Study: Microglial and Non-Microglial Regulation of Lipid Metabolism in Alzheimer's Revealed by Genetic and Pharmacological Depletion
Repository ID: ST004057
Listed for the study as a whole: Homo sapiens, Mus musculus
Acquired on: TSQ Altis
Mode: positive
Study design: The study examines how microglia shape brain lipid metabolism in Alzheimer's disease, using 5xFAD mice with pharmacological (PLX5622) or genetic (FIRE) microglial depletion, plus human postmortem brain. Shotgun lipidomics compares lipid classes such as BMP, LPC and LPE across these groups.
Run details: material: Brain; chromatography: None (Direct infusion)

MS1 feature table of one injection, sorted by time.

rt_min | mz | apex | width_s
0.19 | 954.8 | 2.9e5 | 4
0.19 | 958.3 | 2.8e5 | 10
0.20 | 746.0 | 5.5e5 | 3
0.20 | 943.6 | 4.7e5 | 10
0.20 | 640.3 | 4.3e5 | 18
0.20 | 871.8 | 3.6e5 | 7
0.20 | 888.5 | 3.6e5 | 12
0.20 | 881.0 | 3.2e5 | 3
0.20 | 952.4 | 3.2e5 | 19
0.20 | 959.3 | 2.8e5 | 5
0.21 | 600.9 | 3.7e5 | 5
0.21 | 728.2 | 3.5e5 | 23
0.21 | 563.9 | 3.2e5 | 3
0.21 | 949.7 | 3.1e5 | 20
0.21 | 916.1 | 3.1e5 | 7
0.21 | 885.0 | 2.9e5 | 4
0.22 | 510.0 | 4.8e5 | 4
0.22 | 886.3 | 3.9e5 | 10
0.22 | 984.6 | 3.1e5 | 17
0.22 | 811.0 | 3.1e5 | 5
0.22 | 908.6 | 3.0e5 | 9
0.22 | 810.1 | 2.8e5 | 4
0.23 | 557.4 | 6.1e5 | 3
0.23 | 931.8 | 5.6e5 | 297
0.23 | 730.6 | 5.3e5 | 11
0.23 | 727.2 | 4.0e5 | 22
0.23 | 684.8 | 3.9e5 | 6
0.23 | 616.4 | 3.9e5 | 294
0.23 | 602.8 | 3.7e5 | 6
0.23 | 646.1 | 3.6e5 | 21
0.23 | 676.8 | 3.4e5 | 10
0.23 | 707.0 | 3.4e5 | 5
0.23 | 890.8 | 3.1e5 | 10
0.23 | 939.4 | 3.1e5 | 25
0.23 | 996.0 | 2.9e5 | 3
0.23 | 988.6 | 2.8e5 | 10
0.23 | 510.4 | 6.1e5 | 8
0.23 | 867.4 | 5.3e5 | 26
0.23 | 631.9 | 4.8e5 | 4
0.23 | 748.3 | 4.2e5 | 19
0.23 | 997.5 | 4.0e5 | 31
0.23 | 611.5 | 3.9e5 | 6
0.23 | 870.0 | 3.3e5 | 9
0.23 | 925.9 | 3.2e5 | 13
0.23 | 956.3 | 3.2e5 | 11
0.23 | 719.9 | 3.1e5 | 9
0.23 | 907.3 | 2.9e5 | 11
0.24 | 803.0 | 5.1e5 | 2
0.24 | 966.4 | 4.8e5 | 17
0.24 | 638.8 | 4.5e5 | 6
0.24 | 909.6 | 4.0e5 | 4
0.24 | 902.2 | 3.8e5 | 7
0.24 | 676.5 | 3.4e5 | 5
0.24 | 686.8 | 3.3e5 | 7
0.24 | 643.5 | 3.1e5 | 25
0.24 | 743.9 | 2.9e5 | 3
0.24 | 978.0 | 2.9e5 | 7
0.25 | 570.9 | 2.9e5 | 4
0.25 | 917.8 | 2.8e5 | 4
0.26 | 624.9 | 5.3e5 | 5
0.26 | 674.8 | 3.9e5 | 10
0.26 | 821.8 | 3.8e5 | 10
0.26 | 629.0 | 3.7e5 | 5
0.26 | 558.9 | 3.5e5 | 3
0.26 | 644.9 | 3.4e5 | 16
0.26 | 690.7 | 3.3e5 | 13
0.26 | 747.8 | 3.0e5 | 5
0.27 | 838.8 | 4.6e5 | 6
0.27 | 514.7 | 4.0e5 | 7
0.27 | 855.7 | 3.9e5 | 7
0.27 | 957.7 | 3.8e5 | 12
0.27 | 691.2 | 3.6e5 | 8
0.27 | 715.2 | 3.5e5 | 8
0.27 | 895.4 | 3.5e5 | 16
0.27 | 584.8 | 3.2e5 | 12
0.27 | 832.1 | 3.2e5 | 4
0.27 | 687.3 | 3.1e5 | 7
0.28 | 561.2 | 7.4e5 | 14
0.28 | 745.8 | 5.1e5 | 7
0.28 | 508.0 | 4.3e5 | 6
0.28 | 786.9 | 4.2e5 | 4
0.28 | 882.0 | 3.5e5 | 12
0.28 | 516.5 | 3.3e5 | 3
0.28 | 728.6 | 3.3e5 | 12
0.28 | 881.0 | 3.1e5 | 5
0.28 | 933.9 | 3.0e5 | 6
0.28 | 875.6 | 2.9e5 | 7
0.28 | 673.9 | 2.8e5 | 8
0.28 | 824.4 | 1.0e6 | 3
0.28 | 827.1 | 5.2e5 | 7
0.28 | 630.4 | 4.5e5 | 8
0.28 | 910.4 | 4.1e5 | 26
0.28 | 830.6 | 4.0e5 | 21
0.28 | 592.0 | 4.0e5 | 6
0.28 | 866.5 | 3.8e5 | 22
0.28 | 972.5 | 3.2e5 | 23
0.28 | 914.4 | 3.1e5 | 13
0.28 | 998.5 | 3.0e5 | 23
0.29 | 808.2 | 5.9e5 | 6
0.29 | 648.4 | 4.4e5 | 18
0.29 | 520.7 | 3.7e5 | 10
0.29 | 898.0 | 3.6e5 | 4
0.29 | 672.8 | 3.4e5 | 6
0.29 | 909.2 | 3.2e5 | 3
0.29 | 876.2 | 3.1e5 | 13
0.30 | 725.1 | 6.3e5 | 6
0.30 | 746.7 | 5.8e5 | 3
0.30 | 762.5 | 5.3e5 | 17
0.30 | 749.1 | 5.0e5 | 6
0.30 | 903.7 | 4.4e5 | 14
0.30 | 805.0 | 4.3e5 | 4
0.30 | 609.7 | 3.9e5 | 7
0.30 | 891.5 | 3.3e5 | 13
0.30 | 869.4 | 3.1e5 | 16
0.30 | 858.2 | 2.9e5 | 18
0.31 | 618.4 | 6.3e5 | 4
0.31 | 639.6 | 5.5e5 | 6
0.31 | 592.9 | 5.4e5 | 3
0.31 | 829.4 | 4.2e5 | 30
0.31 | 568.1 | 4.0e5 | 5
0.31 | 860.8 | 3.8e5 | 7
0.31 | 862.6 | 3.6e5 | 53
0.31 | 521.3 | 3.5e5 | 9
0.31 | 581.2 | 3.3e5 | 4
0.31 | 714.3 | 3.2e5 | 31
0.31 | 555.8 | 3.0e5 | 3
0.31 | 889.9 | 2.9e5 | 11
0.31 | 893.8 | 2.8e5 | 3
0.31 | 978.4 | 2.8e5 | 29
0.31 | 922.2 | 2.8e5 | 5
0.32 | 509.4 | 6.8e5 | 7
0.32 | 860.0 | 3.6e5 | 4
0.32 | 733.8 | 3.5e5 | 13
0.32 | 535.6 | 3.4e5 | 4
0.32 | 936.5 | 3.2e5 | 25
0.32 | 689.0 | 3.2e5 | 5
0.32 | 879.1 | 3.1e5 | 9
0.32 | 880.0 | 3.1e5 | 5
0.32 | 982.9 | 2.8e5 | 9
0.33 | 780.1 | 6.2e5 | 9
0.33 | 532.8 | 4.2e5 | 8
0.33 | 518.9 | 3.8e5 | 8
0.33 | 844.7 | 3.5e5 | 6
0.33 | 648.9 | 3.4e5 | 7
0.33 | 665.7 | 3.3e5 | 15
0.33 | 745.1 | 4.5e5 | 5
0.33 | 928.8 | 4.5e5 | 9
0.33 | 844.4 | 4.2e5 | 19
0.33 | 959.6 | 3.0e5 | 37
0.33 | 877.9 | 3.0e5 | 8
0.33 | 870.9 | 2.8e5 | 13
0.34 | 826.7 | 3.2e5 | 10
0.34 | 690.5 | 3.1e5 | 16
0.34 | 894.6 | 2.9e5 | 11
0.35 | 757.5 | 4.4e5 | 284
0.35 | 898.5 | 3.4e5 | 9
0.35 | 859.5 | 3.3e5 | 3
0.35 | 732.6 | 3.3e5 | 8
0.35 | 506.6 | 3.0e5 | 9
0.36 | 641.8 | 4.0e5 | 6
0.36 | 952.5 | 3.8e5 | 5
0.36 | 717.5 | 3.7e5 | 16
0.36 | 871.8 | 3.5e5 | 7
0.36 | 858.5 | 3.4e5 | 24
0.36 | 886.4 | 3.3e5 | 31
0.36 | 934.5 | 3.1e5 | 15
0.37 | 754.6 | 7.0e5 | 7
0.37 | 830.2 | 3.9e5 | 11
0.37 | 710.5 | 3.8e5 | 4
0.37 | 643.0 | 3.3e5 | 16
0.37 | 867.0 | 3.1e5 | 6
0.37 | 940.3 | 3.0e5 | 15
0.37 | 892.1 | 2.9e5 | 5
0.38 | 922.5 | 4.1e5 | 9
0.38 | 996.5 | 4.0e5 | 28
0.38 | 630.8 | 4.0e5 | 6
0.38 | 626.0 | 3.6e5 | 3
0.38 | 699.6 | 3.4e5 | 15
0.38 | 557.4 | 3.4e5 | 6
0.38 | 906.6 | 3.2e5 | 25
0.38 | 668.5 | 2.9e5 | 9
0.38 | 950.5 | 2.9e5 | 21
0.38 | 577.1 | 4.1e5 | 25
0.38 | 897.1 | 4.0e5 | 16
0.38 | 982.1 | 3.9e5 | 7
0.38 | 974.6 | 3.5e5 | 16
0.38 | 845.5 | 3.4e5 | 20
0.38 | 715.7 | 3.3e5 | 14
0.38 | 987.6 | 3.2e5 | 23
0.38 | 686.4 | 3.2e5 | 32
0.38 | 981.1 | 3.1e5 | 16
0.38 | 980.1 | 2.9e5 | 16
0.39 | 777.4 | 5.5e5 | 21
0.39 | 597.3 | 4.9e5 | 43
0.39 | 656.6 | 3.7e5 | 8
0.39 | 921.1 | 3.7e5 | 13
0.39 | 903.9 | 3.4e5 | 7
0.39 | 962.5 | 3.3e5 | 24
0.39 | 952.3 | 3.2e5 | 20
0.39 | 729.0 | 3.1e5 | 5
0.39 | 860.0 | 3.0e5 | 5
0.39 | 664.1 | 3.0e5 | 7
0.39 | 990.4 | 2.8e5 | 20
0.40 | 593.5 | 6.1e5 | 5
0.40 | 556.2 | 5.8e5 | 28
0.40 | 746.7 | 5.2e5 | 5
0.40 | 602.9 | 3.7e5 | 11
0.40 | 868.6 | 3.6e5 | 6
0.40 | 932.7 | 3.5e5 | 37
0.40 | 971.6 | 3.2e5 | 5
0.40 | 970.8 | 3.2e5 | 5
0.41 | 595.2 | 1.9e6 | 56
0.41 | 850.2 | 5.4e5 | 3
0.41 | 555.2 | 5.3e5 | 20
0.41 | 598.6 | 4.5e5 | 9
0.41 | 872.5 | 4.4e5 | 26
0.41 | 621.8 | 4.0e5 | 12
0.41 | 993.4 | 3.9e5 | 20
0.41 | 991.1 | 3.8e5 | 23
0.41 | 802.1 | 3.8e5 | 7
0.41 | 718.4 | 3.5e5 | 18
0.41 | 958.6 | 3.5e5 | 10
0.41 | 719.5 | 3.4e5 | 33
0.41 | 893.1 | 3.3e5 | 11
0.41 | 999.3 | 3.2e5 | 31
0.41 | 883.5 | 3.2e5 | 34
0.41 | 623.1 | 3.1e5 | 7
0.41 | 895.0 | 3.0e5 | 13
0.41 | 924.3 | 2.8e5 | 15
0.42 | 537.1 | 5.3e5 | 9
0.42 | 903.3 | 5.0e5 | 3
0.42 | 914.0 | 4.6e5 | 8
0.42 | 731.3 | 4.2e5 | 18
0.42 | 592.1 | 3.9e5 | 6
0.42 | 641.3 | 3.8e5 | 41
0.42 | 581.3 | 3.5e5 | 4
0.42 | 948.8 | 3.5e5 | 16
0.42 | 616.0 | 3.3e5 | 11
0.42 | 975.8 | 3.2e5 | 7
0.42 | 970.0 | 3.0e5 | 7
0.42 | 865.5 | 3.0e5 | 14
0.42 | 986.6 | 2.9e5 | 26
0.42 | 985.9 | 2.8e5 | 17
0.43 | 528.9 | 7.6e5 | 4
0.43 | 677.2 | 5.6e5 | 12
0.43 | 687.3 | 4.9e5 | 8
0.43 | 689.7 | 4.1e5 | 6
0.43 | 674.4 | 4.0e5 | 13
0.43 | 543.3 | 3.8e5 | 35
0.43 | 678.9 | 3.7e5 | 5
0.43 | 846.8 | 3.4e5 | 10
0.43 | 963.6 | 3.3e5 | 21
0.43 | 905.5 | 2.8e5 | 29
0.43 | 652.4 | 1.0e6 | 23
0.43 | 669.1 | 5.4e5 | 4
0.43 | 786.8 | 5.3e5 | 7
0.43 | 656.1 | 5.2e5 | 6
0.43 | 928.8 | 4.4e5 | 10
0.43 | 916.5 | 3.8e5 | 37
0.43 | 585.5 | 3.6e5 | 4
0.43 | 640.7 | 3.5e5 | 10
0.43 | 859.4 | 3.3e5 | 17
0.43 | 665.1 | 3.3e5 | 10
0.43 | 655.2 | 3.3e5 | 11
0.43 | 951.6 | 3.2e5 | 11
0.43 | 542.8 | 3.1e5 | 14
0.43 | 534.1 | 3.0e5 | 6
0.43 | 960.9 | 2.9e5 | 9
0.44 | 614.4 | 5.4e5 | 23
0.44 | 805.6 | 5.3e5 | 23
0.44 | 580.1 | 5.3e5 | 5
0.44 | 860.5 | 4.3e5 | 11
0.44 | 822.2 | 4.0e5 | 3
0.44 | 688.8 | 3.7e5 | 14
0.44 | 858.3 | 3.4e5 | 4
0.44 | 885.3 | 3.0e5 | 10
0.44 | 914.5 | 3.0e5 | 9
0.44 | 602.0 | 2.9e5 | 8
0.45 | 581.0 | 4.4e5 | 12
0.45 | 555.5 | 4.4e5 | 7
0.45 | 671.7 | 4.1e5 | 12
0.45 | 967.6 | 4.1e5 | 12
0.45 | 621.2 | 4.0e5 | 19
0.45 | 518.6 | 3.7e5 | 10
0.45 | 881.3 | 3.5e5 | 11
0.45 | 970.6 | 3.4e5 | 8
0.45 | 965.5 | 3.4e5 | 11
0.45 | 831.2 | 3.3e5 | 16
0.45 | 899.6 | 3.1e5 | 27
0.45 | 964.5 | 2.9e5 | 22
0.46 | 745.4 | 6.1e5 | 11
0.46 | 887.4 | 3.0e5 | 37
0.46 | 610.6 | 3.0e5 | 25
0.46 | 982.5 | 2.9e5 | 12
0.47 | 567.5 | 1.1e6 | 2
0.47 | 509.1 | 8.3e5 | 21
0.47 | 712.6 | 6.1e5 | 4
0.47 | 851.1 | 4.0e5 | 9
0.47 | 943.2 | 3.6e5 | 5
0.47 | 732.9 | 3.6e5 | 12
0.47 | 966.7 | 3.5e5 | 14
0.47 | 707.6 | 3.5e5 | 11
0.47 | 611.6 | 3.2e5 | 19
0.47 | 973.5 | 3.2e5 | 32
0.47 | 917.2 | 3.0e5 | 10
0.47 | 655.5 | 2.8e5 | 6
0.48 | 780.0 | 6.2e5 | 4
0.48 | 649.4 | 4.6e5 | 13
0.48 | 966.4 | 4.2e5 | 13
0.48 | 532.9 | 3.9e5 | 8
0.48 | 889.0 | 3.5e5 | 19
0.48 | 911.3 | 3.3e5 | 282
0.48 | 672.3 | 3.1e5 | 17
0.48 | 925.0 | 2.8e5 | 3
0.49 | 638.3 | 4.3e5 | 19
0.49 | 560.5 | 3.4e5 | 12
0.49 | 949.4 | 3.1e5 | 10
0.49 | 602.5 | 3.0e5 | 2
0.49 | 857.2 | 2.9e5 | 5
0.49 | 761.3 | 4.7e5 | 5
0.49 | 627.6 | 3.8e5 | 9
0.49 | 626.8 | 3.7e5 | 17
0.49 | 976.4 | 3.4e5 | 10
0.49 | 649.0 | 3.3e5 | 6
0.49 | 706.8 | 3.1e5 | 8
0.50 | 508.1 | 4.2e5 | 13
0.50 | 874.5 | 3.8e5 | 21
0.50 | 998.8 | 3.5e5 | 9
0.50 | 925.5 | 3.5e5 | 29
0.50 | 624.5 | 3.2e5 | 11
0.50 | 641.6 | 3.1e5 | 3
0.50 | 954.4 | 3.0e5 | 299
0.51 | 811.4 | 9.0e5 | 3
0.51 | 943.7 | 4.8e5 | 19
0.51 | 531.9 | 4.8e5 | 2
0.51 | 915.1 | 3.7e5 | 9
0.51 | 506.2 | 3.3e5 | 16
0.52 | 626.3 | 5.3e5 | 40
0.52 | 624.1 | 3.6e5 | 6
0.52 | 874.0 | 3.5e5 | 7
0.52 | 934.2 | 3.4e5 | 4
0.52 | 632.7 | 3.1e5 | 4
0.53 | 763.7 | 4.3e5 | 4
0.53 | 716.3 | 4.2e5 | 11
0.53 | 845.5 | 3.0e5 | 18
0.53 | 622.8 | 2.8e5 | 4
0.54 | 745.7 | 5.6e5 | 5
0.54 | 832.7 | 4.1e5 | 3
0.54 | 729.5 | 3.7e5 | 25
0.54 | 942.6 | 3.5e5 | 16
0.54 | 708.1 | 3.5e5 | 3
0.54 | 824.9 | 3.5e5 | 5
0.54 | 732.0 | 3.4e5 | 7
0.54 | 888.7 | 2.8e5 | 8
0.54 | 838.9 | 3.2e5 | 4
0.54 | 935.5 | 2.9e5 | 34
0.54 | 631.9 | 2.9e5 | 6
0.55 | 928.4 | 3.6e5 | 7
0.55 | 989.5 | 3.0e5 | 25
0.55 | 744.2 | 2.9e5 | 6
0.55 | 867.1 | 2.8e5 | 5
0.55 | 979.4 | 2.8e5 | 4
0.56 | 582.9 | 5.6e5 | 3
0.56 | 627.3 | 5.2e5 | 270
0.56 | 902.6 | 4.9e5 | 14
0.56 | 628.0 | 4.3e5 | 4
0.56 | 745.2 | 3.8e5 | 7
0.56 | 943.9 | 3.5e5 | 4
0.56 | 914.1 | 3.1e5 | 12
0.56 | 870.5 | 3.0e5 | 29
0.56 | 534.3 | 2.8e5 | 22
0.57 | 582.4 | 6.8e5 | 3
0.57 | 901.5 | 4.3e5 | 4
0.57 | 605.5 | 4.0e5 | 5
0.57 | 786.0 | 3.7e5 | 8
0.57 | 870.7 | 2.9e5 | 7
0.57 | 891.5 | 2.7e5 | 11
0.58 | 598.9 | 4.1e5 | 20
0.58 | 785.2 | 3.4e5 | 8
0.58 | 557.7 | 3.4e5 | 6
0.59 | 633.4 | 6.4e5 | 274
0.59 | 558.7 | 4.7e5 | 7
0.59 | 909.4 | 3.3e5 | 24
0.59 | 940.5 | 3.2e5 | 16
0.59 | 861.5 | 3.2e5 | 291
0.59 | 997.9 | 3.2e5 | 12
0.59 | 981.5 | 2.8e5 | 286
0.59 | 602.3 | 3.3e5 | 7
0.59 | 599.9 | 3.1e5 | 6
0.59 | 777.9 | 3.1e5 | 4
0.60 | 856.5 | 5.5e5 | 24
0.60 | 507.2 | 4.7e5 | 16
0.60 | 705.0 | 4.3e5 | 6
0.60 | 691.3 | 4.3e5 | 270
0.60 | 504.3 | 4.0e5 | 5
0.60 | 540.7 | 3.4e5 | 8
0.60 | 689.4 | 3.4e5 | 33
0.60 | 675.0 | 2.8e5 | 4
0.61 | 871.4 | 5.7e5 | 7
0.61 | 869.5 | 4.2e5 | 10
